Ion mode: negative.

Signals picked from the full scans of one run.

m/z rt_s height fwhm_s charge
619.059 299 1.5e1 6 -
743.119 299 1.4e1 4 -
135.048 300 2.6e1 9 -
518.154 300 1.8e1 5 -
437.990 300 1.2e1 4 -
151.035 300 1.2e1 5 -
802.031 300 9.1e0 4 -
117.929 300 7.7e0 4 -
778.121 300 7.1e0 6 -
831.014 300 1.7e1 3 -
712.156 300 1.4e1 3 -
772.039 300 1.1e1 3 -
666.152 300 1.0e1 4 -
824.307 301 6.1e0 4 -
665.131 302 2.5e1 2 -
416.114 302 1.2e1 3 -
753.237 302 3.0e1 7 -
338.063 303 1.1e1 5 -
505.150 303 1.1e1 3 -
151.043 303 7.1e0 6 -
262.863 303 5.1e0 5 -
445.128 303 2.1e1 4 -
520.204 303 1.4e1 4 -
823.319 303 1.1e1 6 -
358.139 304 3.3e1 5 -
390.137 304 1.0e1 4 -
224.066 304 2.3e1 5 -
535.331 304 1.3e1 6 -
498.155 304 1.2e1 3 -
697.163 304 6.1e0 2 -
571.259 305 2.3e1 6 -
115.920 305 1.2e1 5 -
341.115 305 9.4e0 5 -
118.932 305 5.1e0 5 -
563.164 305 5.1e0 3 -
178.976 306 9.1e0 4 -
791.287 307 1.3e1 3 -
103.925 307 1.0e1 4 -
616.235 307 5.1e0 3 -
679.158 307 3.3e1 5 -
593.211 307 4.1e0 5 -
611.101 308 2.7e1 4 -
515.036 308 1.4e1 5 -
807.294 308 1.3e1 4 -
592.164 308 9.1e0 4 -
173.880 308 7.1e0 2 -
1116.391 308 4.1e0 3 -
427.206 308 3.2e1 4 -
657.111 308 2.3e1 4 -
100.936 308 9.1e0 5 -
535.316 309 2.3e1 4 -
401.120 309 1.8e1 3 -
205.121 309 1.0e1 4 -
114.937 309 6.1e0 3 -
823.313 310 1.3e1 4 -
134.993 310 1.1e1 8 -
115.922 311 1.5e1 15 -
561.137 311 9.7e0 3 -
190.928 311 6.1e0 3 -
673.222 311 5.1e0 4 -
690.221 311 4.1e0 5 -
102.953 311 2.2e1 5 -
145.928 311 7.1e0 4 -
118.993 311 7.1e0 6 -
429.189 311 6.1e0 4 -
178.076 311 4.1e0 4 -
341.111 312 8.1e0 4 -
534.155 312 4.1e0 5 -
235.099 312 2.5e1 4 -
353.107 312 1.7e1 4 -
183.018 312 1.6e1 4 -
754.219 314 1.0e1 5 -
503.153 314 5.1e0 7 -
401.140 314 9.2e0 9 -
791.266 314 6.1e0 5 -
206.977 315 1.0e1 4 -
502.173 316 2.0e1 4 -
537.325 316 1.5e1 8 -
146.934 316 9.1e0 4 -
941.214 316 1.9e1 5 -
466.210 316 8.1e0 3 -
577.008 317 4.0e1 3 -
807.322 317 2.1e1 6 -
226.884 317 1.7e1 4 -
950.205 317 8.1e0 3 -
533.029 318 3.7e1 5 -
152.899 318 2.1e1 5 -
746.331 318 1.6e1 3 -
563.009 318 3.8e1 4 -
134.990 319 1.4e1 4 -
610.993 319 1.0e1 3 -
745.321 319 2.6e1 5 -
476.042 319 4.1e0 5 -
419.144 320 3.4e1 3 1
782.313 320 1.5e1 4 -
145.939 320 7.1e0 2 -
955.364 320 6.1e0 5 -
678.149 320 2.6e1 5 -
162.983 320 1.6e1 3 -
118.994 320 1.0e1 4 -
777.331 321 2.7e1 4 -
427.114 321 1.4e1 6 -
469.178 322 2.2e1 6 -
875.252 322 1.0e1 4 -
761.292 322 9.7e0 5 -
843.365 322 5.1e0 2 -
218.865 323 9.1e0 4 -
103.922 324 9.1e0 12 -
179.109 325 2.4e1 6 -
385.142 325 2.8e1 6 1
697.166 325 3.8e0 5 -
115.920 326 1.6e1 4 -
134.989 326 8.1e0 3 -
427.199 326 7.1e0 5 -
409.193 326 1.7e1 3 -
656.116 326 1.2e1 4 -
112.983 326 5.1e0 7 -
592.979 326 3.0e0 4 -
100.934 327 9.6e0 5 -
695.117 327 7.1e0 5 -
535.313 327 3.1e1 5 -
708.122 327 1.1e1 3 -
683.394 327 7.1e0 5 -
682.371 328 1.6e1 6 -
117.927 328 7.0e0 8 -
659.178 328 4.1e0 5 -
533.313 329 6.1e0 5 -
134.898 329 4.1e0 3 -
222.054 329 3.0e0 4 -
173.874 330 1.2e1 4 -
100.930 330 8.1e0 3 -
427.116 330 1.4e1 8 -
678.141 331 1.7e1 3 -
543.183 331 1.5e1 4 -
743.282 331 7.4e0 6 -
118.991 331 5.0e0 4 -
115.003 331 4.1e0 4 -
187.099 332 1.9e1 4 -
206.974 332 1.6e1 4 -
115.923 332 1.6e1 4 -
519.307 332 8.1e0 3 -
401.131 332 4.1e0 3 -
734.301 332 3.0e0 5 -
419.133 333 1.1e1 3 -
661.298 333 6.1e0 6 -
178.981 334 1.0e1 7 -
758.230 334 9.1e0 5 -
127.875 334 6.1e0 9 -
689.262 334 3.0e0 4 -
869.260 334 5.1e0 3 -
115.918 335 1.5e1 4 -
135.905 335 5.1e0 3 -
848.242 335 3.0e0 4 -
677.143 335 3.9e1 12 -
257.134 335 1.1e1 3 -
146.942 336 1.6e1 2 -
112.988 336 1.1e1 8 -
125.873 336 9.3e0 8 -
823.287 336 7.1e0 7 -
206.978 337 1.9e1 9 -
190.931 337 1.0e1 9 -
145.932 337 7.8e0 3 -
681.391 337 7.1e0 4 -
617.282 337 4.1e0 5 -
471.196 337 9.6e0 4 -
733.268 337 4.1e0 6 -
524.339 338 9.1e0 3 -
162.987 339 1.6e1 10 -
537.328 339 6.1e0 4 -
387.170 339 2.6e1 6 -
723.391 339 6.3e0 5 -
181.126 340 2.9e1 4 -
102.951 340 2.4e1 26 -
523.353 341 2.0e1 2 -
249.029 341 5.1e0 4 -
730.088 341 7.6e0 3 -
190.881 341 4.1e0 4 -
174.882 342 9.1e0 4 -
649.250 342 6.0e0 6 -
587.177 342 2.6e1 6 -
544.177 342 1.8e1 4 -
307.859 342 3.0e0 4 -
133.017 343 8.1e0 4 -
603.295 343 2.2e1 6 -
494.120 343 1.3e1 3 -
651.268 343 4.1e0 8 -
640.076 344 7.1e0 3 -
709.125 344 5.1e0 3 -
493.116 345 1.5e1 3 -
118.934 345 8.1e0 4 -
537.347 345 6.1e0 4 -
736.118 345 3.9e1 5 -
117.928 345 8.1e0 6 -
521.341 346 2.5e1 6 -
779.322 346 1.8e1 6 -
691.112 346 1.3e1 6 -
695.259 346 1.0e1 3 -
123.902 346 5.1e0 6 -
908.248 346 4.1e0 6 -
763.335 347 1.8e1 6 -
